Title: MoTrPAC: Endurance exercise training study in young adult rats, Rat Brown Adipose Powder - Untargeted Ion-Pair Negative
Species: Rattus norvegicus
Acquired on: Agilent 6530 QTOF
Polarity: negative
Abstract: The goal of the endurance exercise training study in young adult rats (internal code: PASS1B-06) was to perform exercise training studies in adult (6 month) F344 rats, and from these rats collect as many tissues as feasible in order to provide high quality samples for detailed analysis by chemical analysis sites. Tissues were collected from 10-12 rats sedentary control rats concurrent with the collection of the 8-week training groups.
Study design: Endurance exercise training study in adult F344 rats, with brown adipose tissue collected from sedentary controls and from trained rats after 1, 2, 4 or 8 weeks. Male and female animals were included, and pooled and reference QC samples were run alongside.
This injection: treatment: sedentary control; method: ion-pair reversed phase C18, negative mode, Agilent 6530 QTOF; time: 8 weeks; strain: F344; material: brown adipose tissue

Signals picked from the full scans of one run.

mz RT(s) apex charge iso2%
505.000 199 3.3e3 - -
518.952 199 3.2e3 - -
394.962 199 3.0e3 - -
422.998 200 5.8e3 - -
232.870 200 5.4e3 - -
580.984 200 3.3e3 - -
412.934 200 2.6e3 - -
234.866 200 2.4e3 - -
347.947 201 3.4e3 - -
510.936 201 3.3e3 - -
492.945 201 3.2e3 - -
498.983 202 5.5e3 - -
318.975 202 3.8e3 - -
574.950 202 3.3e3 - -
616.931 202 2.5e3 - -
529.924 203 3.7e3 - -
368.924 203 2.7e3 - -
452.920 203 2.4e3 - -
592.940 203 2.3e3 - -
447.921 205 3.6e3 - -
511.952 205 3.4e3 - -
558.960 205 2.4e3 - -
494.936 205 2.3e3 - -
465.017 212 3.0e3 - -
114.935 212 2.4e3 - -
349.077 213 8.5e3 - -
557.136 213 3.7e3 - -
385.010 213 3.1e3 - -
134.895 213 2.6e3 - -
425.063 214 7.7e3 - -
440.028 214 4.1e3 - -
535.154 215 8.2e3 1 -
445.032 215 3.5e3 - -
435.966 215 3.2e3 - -
406.992 216 3.5e3 - -
267.935 217 4.4e3 - -
429.950 217 3.8e3 - -
482.981 217 3.6e3 - -
431.080 217 3.0e3 - -
525.038 217 2.5e3 - -
367.915 217 2.5e3 - -
413.984 217 2.4e3 - -
443.035 218 6.5e3 - -
189.957 218 3.2e3 - -
576.941 218 2.7e3 - -
638.972 218 2.4e3 - -
365.919 219 5.1e3 - -
507.066 219 4.5e3 - -
383.014 219 3.6e3 - -
547.020 219 2.4e3 - -
232.976 219 2.4e3 - -
158.939 220 1.0e4 - -
249.979 220 6.3e3 - -
289.883 220 2.4e3 - -
117.929 221 4.9e3 - -
118.927 221 3.2e3 - -
436.109 222 4.3e3 - -
168.028 223 3.6e3 - -
353.028 224 6.2e3 - -
214.989 224 2.4e3 - -
372.997 224 2.3e3 - -
414.126 225 8.7e3 1 -
349.019 226 9.0e3 1 41
215.961 226 6.8e3 - -
366.999 226 6.2e3 1 23
132.924 226 5.5e3 - -
102.057 226 4.9e3 - -
115.921 226 4.5e3 - -
201.981 226 3.4e3 - -
346.011 227 1.0e4 1 -
678.065 227 3.1e3 1 -
227.961 227 3.1e3 - -
320.098 227 2.5e3 - -
515.046 228 6.0e3 1 -
337.063 229 4.9e3 - -
371.001 229 4.0e3 - -
258.980 229 3.7e3 1 -
500.081 229 2.8e3 - -
700.045 229 2.6e3 1 -
540.036 229 2.5e3 - -
522.063 230 3.0e3 - -
326.017 231 3.0e3 - -
244.014 231 2.5e3 - -
261.987 231 2.4e3 - -
199.851 233 2.3e3 - -
410.939 234 3.5e3 - -
299.006 235 7.6e3 1 -
416.979 235 3.3e3 - -
370.922 235 2.3e3 - -
232.870 236 4.2e3 - -
422.997 236 3.2e3 - -
340.994 237 2.9e3 - -
492.946 237 2.8e3 - -
529.924 238 4.7e3 - -
216.854 238 4.7e3 - -
456.996 238 4.3e3 - -
368.923 238 2.4e3 - -
593.952 238 2.4e3 - -
531.919 238 2.4e3 - -
398.982 238 5.9e3 1 45
130.945 238 4.9e3 - -
574.950 238 3.2e3 - -
374.992 239 6.2e3 - -
598.958 239 2.3e3 - -
687.912 239 2.3e3 - -
463.012 240 3.3e3 - -
349.939 240 2.5e3 - -
236.972 241 5.5e3 - -
296.900 241 2.4e3 - -
316.979 242 5.4e3 - -
429.949 242 5.3e3 - -
556.971 242 4.4e3 - -
435.966 242 4.0e3 - -
141.017 243 8.0e3 - -
449.915 244 2.6e3 - -
480.985 245 4.6e3 - -
510.934 245 2.5e3 - -
392.965 246 5.3e3 - -
455.995 246 3.0e3 - -
516.956 247 3.5e3 - -
394.961 247 2.5e3 - -
474.968 248 5.7e3 1 -
538.998 249 2.9e3 - -
381.010 250 5.6e3 - -
611.923 250 3.3e3 - -
558.965 250 2.7e3 - -
605.911 250 2.6e3 - -
498.983 251 4.0e3 1 -
434.951 251 3.5e3 - -
59.015 251 3.2e3 - -
511.952 252 4.5e3 - -
282.085 252 3.8e3 - -
317.980 257 6.5e3 - -
303.015 257 4.6e3 - -
436.054 257 3.3e3 - -
244.963 257 2.4e3 - -
132.031 258 9.3e3 - -
287.050 258 7.0e3 1 -
231.956 258 6.1e3 - -
320.987 258 2.5e3 - -
247.972 258 2.4e3 - -
472.998 258 2.3e3 - -
229.998 259 4.6e3 - -
386.987 259 3.3e3 1 -
200.973 259 2.7e3 - -
516.956 264 3.0e3 1 -
498.981 266 2.9e3 - -
434.951 266 2.6e3 - -
511.952 267 3.6e3 - -
159.941 267 2.9e3 - -
605.913 267 2.5e3 - -
413.984 267 2.5e3 - -
574.948 267 2.5e3 - -
334.977 267 2.4e3 - -
374.992 268 4.4e3 - -
381.009 268 4.4e3 - -
474.968 268 3.9e3 - -
480.986 268 3.0e3 - -
431.941 268 2.4e3 - -
422.997 268 2.3e3 - -
365.136 269 2.8e3 - -
289.883 269 2.4e3 - -
340.998 270 2.6e3 - -
463.012 270 2.5e3 - -
342.983 272 2.5e3 - -
165.006 273 1.2e4 - -
335.049 273 3.7e3 - -
166.013 273 2.8e3 - -
373.026 273 2.3e3 - -
282.959 273 2.3e3 - -
197.032 274 1.0e4 1 -
266.947 274 5.6e3 - -
340.034 275 4.4e3 - -
103.921 275 2.7e3 - -
498.019 275 2.5e3 - -
446.058 275 2.4e3 - -
351.133 276 6.1e3 - -
404.064 276 5.2e3 1 -
427.119 276 4.3e3 - -
532.177 276 2.4e3 - -
580.023 276 2.3e3 - -
337.026 277 9.7e3 1 -
442.084 277 6.5e3 1 -
246.074 277 4.9e3 - -
500.002 277 4.3e3 - -
173.102 277 3.5e3 - -
372.994 277 3.3e3 - -
346.056 277 2.9e3 - -
509.121 277 2.9e3 - -
445.091 277 2.7e3 - -
337.928 277 2.6e3 - -
451.113 277 2.6e3 - -
524.087 277 2.5e3 - -
470.978 277 2.4e3 - -
501.027 277 2.4e3 - -
322.061 278 8.6e3 1 -
173.962 278 3.4e3 - -
504.039 278 3.0e3 1 41
394.945 278 3.0e3 1 -
422.037 279 3.0e3 - -
419.030 279 2.8e3 - -
456.996 284 3.5e3 - -
289.883 284 3.0e3 - -
556.970 284 2.8e3 - -
416.980 284 2.7e3 - -
516.956 290 3.0e3 - -
201.958 291 2.8e3 - -
574.949 291 2.6e3 - -
511.952 292 3.2e3 - -
353.963 293 2.5e3 - -
398.982 294 5.6e3 - -
383.114 294 4.0e3 - -
504.933 294 2.3e3 - -
413.984 295 2.4e3 - -
447.922 297 6.0e3 - -
449.917 298 2.8e3 - -
623.883 298 2.6e3 - -
494.939 299 2.3e3 - -
365.919 300 1.1e4 - -
645.088 300 6.0e3 - -
975.207 301 8.5e3 1 -
603.041 301 4.2e3 1 -
660.054 301 4.0e3 1 -
627.019 301 3.4e3 1 -
412.934 301 2.8e3 - -
368.924 301 2.6e3 - -
367.916 302 4.3e3 - -
997.190 302 3.9e3 1 -
657.948 302 2.5e3 1 -
585.072 302 2.4e3 - -
347.947 303 6.1e3 - -
517.141 305 4.9e3 - -
492.942 305 2.6e3 - -
434.952 306 2.8e3 - -
525.005 308 3.5e3 - -
463.024 308 3.1e3 - -
410.939 309 3.6e3 - -
526.008 309 2.4e3 1 -
447.062 310 4.2e3 1 -
462.925 310 2.9e3 - -
331.981 311 2.7e3 - -
118.925 312 5.0e3 - -
435.965 312 3.3e3 - -
340.995 312 3.2e3 - -
141.017 313 7.7e3 - -
236.972 313 6.1e3 - -
529.925 313 4.9e3 - -
373.991 313 2.7e3 - -
531.921 313 2.5e3 - -
586.934 313 2.3e3 - -
299.006 314 6.7e3 - -
429.949 314 5.1e3 - -
491.965 314 2.5e3 - -
392.965 315 4.7e3 - -
455.995 315 2.9e3 - -
349.939 315 2.5e3 - -
267.935 316 6.7e3 - -
679.194 317 1.2e4 1 -
189.957 317 6.2e3 - -
504.935 317 3.0e3 - -
432.985 318 8.0e3 - -
415.062 318 6.9e3 - -
667.126 318 5.1e3 - -
445.993 318 4.0e3 - -
491.048 318 3.9e3 - -
388.979 318 3.3e3 - -
368.922 318 2.8e3 - -
472.976 318 2.4e3 - -
249.979 319 1.1e4 - -
779.118 319 6.8e3 1 -
415.980 319 2.6e3 - -
363.921 319 2.6e3 - -
523.909 319 2.3e3 - -
557.986 320 4.6e3 1 -
407.906 320 2.6e3 - -
681.207 320 2.4e3 - -
544.979 321 9.1e3 1 -
467.035 321 8.2e3 - -
891.114 321 7.2e3 1 -
543.021 321 6.2e3 1 -
560.994 321 2.9e3 - -
593.951 321 2.4e3 - -
687.072 322 2.8e3 - -
545.978 322 2.8e3 - -
241.012 323 4.1e3 - -
293.046 324 2.5e3 - -
566.960 324 2.4e3 - -
135.030 325 1.0e4 - -
247.964 325 3.5e3 - -
250.973 325 3.2e3 - -
293.017 325 3.0e3 - -
375.020 325 2.9e3 - -
431.053 328 6.0e3 - -
461.987 328 5.1e3 - -
403.981 328 4.5e3 - -
467.975 328 3.9e3 1 -
453.011 328 3.4e3 - -
507.043 328 2.8e3 - -
481.961 328 2.5e3 - -
437.044 328 2.4e3 - -
953.239 328 2.4e3 - -
599.996 329 9.6e3 1 -
445.992 329 7.6e3 - -
983.003 329 7.3e3 - -
955.970 329 7.2e3 - -
102.976 329 6.3e3 - -
371.007 329 5.8e3 - -
1155.976 329 5.8e3 - -
1122.960 329 5.7e3 - -
431.027 329 5.3e3 - -
385.972 329 4.8e3 - -
645.051 329 4.7e3 - -
390.973 329 4.2e3 - -
412.954 329 3.7e3 - -
621.978 329 3.3e3 - -
1062.018 329 3.2e3 - -
668.990 329 3.0e3 - -
405.976 329 2.6e3 - -
865.093 329 2.6e3 - -
603.004 329 2.5e3 - -
957.970 329 2.4e3 - -
370.968 329 2.4e3 - -
386.980 329 2.4e3 - -
651.070 329 2.3e3 - -
388.978 330 8.4e3 - -
473.002 330 6.0e3 - -
442.073 330 2.6e3 - -
318.999 331 3.7e3 - -
433.178 331 3.5e3 1 -
214.989 331 3.4e3 - -
258.980 331 3.2e3 - -
362.292 331 3.2e3 - -
841.247 332 3.3e3 - -
292.992 332 2.5e3 - -
560.178 333 2.3e3 - -
558.162 334 2.6e3 - -
134.895 334 2.4e3 - -
211.960 335 2.7e3 - -
434.952 335 2.5e3 - -
251.975 336 5.0e3 - -
422.932 336 4.1e3 - -
263.994 337 3.5e3 - -
416.985 337 2.3e3 - -
324.095 338 2.3e3 - -
130.945 339 1.1e4 - -
141.017 339 1.0e4 - -
232.976 339 5.2e3 - -
483.954 339 3.0e3 - -
159.941 339 3.0e3 - -
124.008 339 2.9e3 - -
357.986 339 2.7e3 - -
478.948 339 2.3e3 - -
540.020 339 2.3e3 - -
380.030 340 8.8e3 - -
589.106 340 7.4e3 - -
475.010 340 7.4e3 1 -
521.046 340 7.1e3 1 -
481.955 340 7.0e3 - -
397.033 340 5.7e3 - -
554.985 340 5.7e3 1 -
366.015 340 5.4e3 - -
436.939 340 5.2e3 1 -
349.013 340 5.2e3 - -
312.095 340 5.1e3 - -
99.926 340 5.0e3 - -
434.995 340 4.9e3 - -
557.012 340 4.7e3 - -
464.034 340 4.6e3 1 -
304.065 340 4.3e3 - -
359.013 340 3.9e3 - -
481.032 340 3.7e3 - -
462.034 340 3.7e3 - -
424.079 340 3.7e3 - -
117.929 340 3.6e3 - -
597.033 340 3.5e3 - -
479.955 340 3.4e3 - -
437.047 340 3.3e3 - -
762.061 340 3.0e3 - -
563.036 340 2.9e3 - -
135.030 340 2.7e3 - -
509.965 340 2.7e3 - -
414.998 340 2.7e3 - -
591.103 340 2.5e3 - -
615.002 340 2.5e3 - -
359.985 340 2.4e3 - -
115.921 341 4.5e3 - -
591.964 341 2.7e3 - -
552.983 341 2.4e3 - -
511.028 342 1.1e4 1 -
132.924 342 7.9e3 - -
493.018 342 5.5e3 - -
496.026 342 5.5e3 - -
521.962 343 2.6e3 - -
303.954 344 8.4e3 - -
363.975 344 7.1e3 1 -
99.010 344 6.9e3 - -
417.948 344 6.3e3 1 -
449.975 344 6.2e3 - -
399.939 344 3.9e3 - -
369.008 344 3.2e3 - -
